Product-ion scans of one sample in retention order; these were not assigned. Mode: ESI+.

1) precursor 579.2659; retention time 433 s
++++ (>60%): 164.9236. ++ (5-25%): 80.9509; 82.9462; 142.9393; 158.9670; 190.9118; 207.9667; 210.9295; 218.9178; 224.0298; 226.9492; 251.8880; 255.9820; 385.8821; 410.9847; 438.4558; 453.1204; 460.6861; 465.0005; 511.2863; 542.3060; 577.2653.

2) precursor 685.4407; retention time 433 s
++++ (>60%): 685.4333. ++ (5-25%): 133.1049; 136.0513; 142.9401; 160.9787; 174.9982; 228.9541; 257.9607; 271.9217; 280.8331; 282.8302; 339.7989; 350.2650; 369.1916; 430.0961; 482.7736; 535.0323; 546.9282; 569.2882; 663.0135; 683.5626. + (<5%): 224.8810.

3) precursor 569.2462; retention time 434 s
++++ (>60%): 164.9204. ++ (5-25%): 142.9379; 165.9229; 190.8987; 200.8993; 203.0283; 215.1843; 274.8831; 282.2790; 284.8180; 299.1987; 303.1571; 312.2502; 314.8332; 359.2268; 383.1333; 456.0086; 526.9849; 530.4797; 540.6574; 551.3760; 567.4315.

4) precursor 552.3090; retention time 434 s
++++ (>60%): 550.6284. +++ (25-60%): 142.9390. ++ (5-25%): 511.2760; 529.3007. + (<5%): 143.9396; 147.1166; 176.0630; 259.8085; 298.3498; 298.9277; 316.1922; 358.9738; 378.8202; 409.4520; 411.1492; 435.9507; 481.2613; 482.9913; 512.2959; 547.3113; 549.4827; 549.5303.

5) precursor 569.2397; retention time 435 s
++++ (>60%): 164.9203. ++ (5-25%): 80.9490; 142.9378; 158.9167; 160.9535; 166.9193; 182.9289; 196.8728; 200.8971; 216.9267; 221.0724; 226.9014; 226.9589; 254.8240; 285.2764; 299.3101; 335.8380; 342.0163; 359.0333; 402.8124; 458.2599; 498.3784.

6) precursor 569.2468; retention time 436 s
++++ (>60%): 164.9207. +++ (25-60%): 200.8987. ++ (5-25%): 107.9730; 158.0195; 158.9097; 166.9127; 202.8939; 218.9241; 262.0253; 311.2976; 313.2932; 370.2254; 374.7313; 382.8760; 384.7348; 386.9886; 443.1034; 474.1489; 566.5615. + (<5%): 285.2953; 482.9196; 567.3072.

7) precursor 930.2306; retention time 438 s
++++ (>60%): 930.2257. ++ (5-25%): 162.0490; 168.8837; 213.9850; 264.8511; 344.0165; 358.0638; 361.0237; 371.1078; 374.0746; 386.9177; 388.8304; 419.7715; 419.9227; 431.7323; 433.8972; 441.3085; 445.1319; 524.9062; 570.3996; 796.9800; 913.2581.

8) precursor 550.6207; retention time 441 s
++++ (>60%): 550.6281. +++ (25-60%): 142.9391; 511.2774. ++ (5-25%): 80.9495; 156.9635; 185.1090; 226.9449; 298.3481; 299.3598. + (<5%): 90.9767; 148.9780; 158.9662; 216.9241; 229.0066; 276.9905; 287.0093; 300.8029; 362.9908; 465.2543; 512.3132; 530.3318; 548.3666.

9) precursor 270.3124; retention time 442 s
++++ (>60%): 270.3147. ++ (5-25%): 102.1259; 133.9765; 135.0004; 149.0741; 153.0118; 186.2209; 254.2483.

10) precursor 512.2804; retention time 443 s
++++ (>60%): 142.9396. ++ (5-25%): 80.9405; 120.0028; 143.0655; 144.9366; 158.9629; 160.9509; 170.9663; 200.0736; 226.9465; 250.8857; 251.1203; 283.1067; 300.0916; 310.9159; 313.0236; 338.9911; 346.9014; 426.9373; 443.3116; 489.8060; 512.2859.

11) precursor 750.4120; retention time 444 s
++++ (>60%): 709.3814; 710.3846. +++ (25-60%): 711.3831. ++ (5-25%): 158.9619; 164.9183; 195.1008; 224.1823; 254.8226; 266.8198; 274.7473; 408.8383; 414.4635; 440.8452; 466.8319; 506.1923; 623.8141; 653.3143; 657.0433; 693.3497; 695.3189; 712.3612; 750.4212.

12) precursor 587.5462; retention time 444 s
++++ (>60%): 587.5541. ++ (5-25%): 140.0696; 158.9650; 174.9347; 200.9524; 216.9234; 226.9499; 233.8960; 269.0035; 281.2568; 291.8354; 299.1241; 300.1396; 310.2963; 407.4195; 432.1175; 452.7256; 491.7410; 515.7717; 527.4581; 585.2557; 585.4468.

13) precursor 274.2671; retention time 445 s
++++ (>60%): 90.9765; 148.9341; 216.9218; 272.3232. +++ (25-60%): 192.0041.

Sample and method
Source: Homo sapiens
MS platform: maXis
Preparation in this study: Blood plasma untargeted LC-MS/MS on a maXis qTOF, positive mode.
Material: blood plasma
Time: 360 min after dosing
Clinical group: after antibiotics
Treatment: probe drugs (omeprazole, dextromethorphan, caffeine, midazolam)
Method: LC-MS/MS positive mode maXis
Data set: INN - Drug Metabolism Blood
